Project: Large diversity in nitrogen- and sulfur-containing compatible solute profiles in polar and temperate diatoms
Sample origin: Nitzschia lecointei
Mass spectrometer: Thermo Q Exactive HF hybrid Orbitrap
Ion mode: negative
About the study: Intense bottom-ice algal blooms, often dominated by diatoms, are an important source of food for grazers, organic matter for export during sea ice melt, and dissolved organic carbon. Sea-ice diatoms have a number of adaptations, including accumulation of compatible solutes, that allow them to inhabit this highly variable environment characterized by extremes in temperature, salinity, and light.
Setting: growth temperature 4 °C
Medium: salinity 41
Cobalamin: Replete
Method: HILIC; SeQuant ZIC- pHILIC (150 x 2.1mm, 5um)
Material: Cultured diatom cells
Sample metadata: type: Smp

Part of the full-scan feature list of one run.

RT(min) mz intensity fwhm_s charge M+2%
20.66 89.023 1.2e5 29 - -
20.68 60.947 4.7e5 38 - -
20.68 256.947 8.3e4 7 - -
20.69 140.046 2.4e5 21 - -
20.69 123.019 2.4e5 22 - -
20.69 112.039 1.5e5 11 - -
20.69 146.024 1.2e5 8 - -
20.72 98.035 2.1e5 15 - -
20.72 200.094 1.5e5 16 - -
20.72 230.105 1.2e5 9 - -
20.72 192.972 1.1e5 9 - -
20.74 61.027 3.2e5 5 - -
20.74 190.974 2.9e5 39 - -
20.75 165.041 1.2e5 12 - -
20.77 150.066 6.9e5 13 - -
20.77 175.062 6.9e5 13 - -
20.77 108.019 6.8e5 8 - -
20.77 159.067 6.5e5 11 - -
20.77 93.008 6.2e5 4 - -
20.77 171.067 6.0e5 18 - -
20.77 119.024 5.4e5 4 - -
20.77 189.078 5.2e5 9 - -
20.77 121.040 5.0e5 12 - -
20.77 186.078 4.8e5 9 - -
20.77 161.046 4.3e5 4 - -
20.77 116.024 4.3e5 5 - -
20.77 133.040 4.0e5 6 - -
20.77 201.078 3.9e5 5 - -
20.77 202.073 3.9e5 12 - -
20.77 89.013 3.8e5 4 - -
20.77 144.056 3.8e5 4 - -
20.77 216.089 3.3e5 8 - -
20.77 178.062 2.8e5 13 - -
20.77 150.030 2.6e5 12 - -
20.77 96.056 2.5e5 8 - -
20.77 117.019 2.4e5 7 - -
20.77 84.019 2.3e5 19 - -
20.77 188.057 2.3e5 8 - -
20.77 135.030 2.2e5 8 - -
20.77 228.089 2.1e5 9 - -
20.77 185.083 2.1e5 8 - -
20.77 135.019 2.0e5 17 - -
20.77 176.046 1.9e5 11 - -
20.77 174.067 1.9e5 35 - -
20.77 76.003 1.8e5 14 - -
20.77 161.083 1.7e5 33 - -
20.77 203.093 1.7e5 9 - -
20.77 156.056 1.6e5 14 - -
20.77 128.034 1.6e5 5 - -
20.77 164.082 1.5e5 7 - -
20.77 142.040 1.5e5 8 - -
20.77 183.067 1.3e5 8 - -
20.77 141.001 1.2e5 37 - -
20.77 191.975 1.2e5 21 - -
20.77 135.067 1.2e5 7 - -
20.79 138.066 3.9e5 21 - -
20.79 177.078 3.8e5 8 - -
20.79 214.080 2.3e5 46 - -
20.79 160.062 1.6e5 19 - -
20.79 60.973 1.5e5 15 - -
20.79 200.057 1.3e5 8 - -
20.79 241.084 9.5e4 6 - -
20.80 110.024 1.7e5 12 - -
20.80 149.035 1.7e5 8 - -
20.80 107.037 1.3e5 9 - -
20.80 137.046 1.3e5 15 - -
20.83 107.024 7.5e5 12 - -
20.83 80.964 6.6e5 51 - -
20.83 111.055 4.9e5 13 - -
20.83 97.040 4.8e5 9 - -
20.83 173.083 3.1e5 10 - -
20.83 205.073 1.9e5 14 - -
20.83 210.078 1.2e5 8 - -
20.85 60.967 6.0e5 20 - -
20.85 107.043 5.9e5 12 - -
20.85 147.067 3.8e5 11 - -
20.85 198.078 3.0e5 20 - -
20.85 119.060 1.9e5 10 - -
20.85 158.046 1.4e5 7 - -
20.86 129.030 1.0e5 12 - -
20.86 198.956 9.7e4 7 - -
20.88 213.074 1.8e5 11 - -
20.88 99.008 1.3e5 7 - -
20.91 61.003 4.7e5 7 - -
20.91 166.054 1.3e5 18 - -
20.93 60.981 3.9e5 7 - -
20.93 61.004 2.7e5 15 - -
20.93 165.019 2.0e5 10 - -
20.94 272.925 1.7e5 46 - -
20.94 87.044 1.3e5 6 - -
20.96 160.051 3.6e5 6 - -
20.96 188.954 1.6e5 121 - -
20.96 337.906 1.4e5 11 - -
20.96 151.062 1.2e5 7 - -
20.97 91.021 1.0e5 12 - -
21.02 134.071 2.2e5 36 - -
21.02 160.062 2.1e5 6 - -
21.02 98.035 1.6e5 14 - -
21.05 191.975 1.4e5 32 - -
21.05 122.024 9.7e4 7 - -
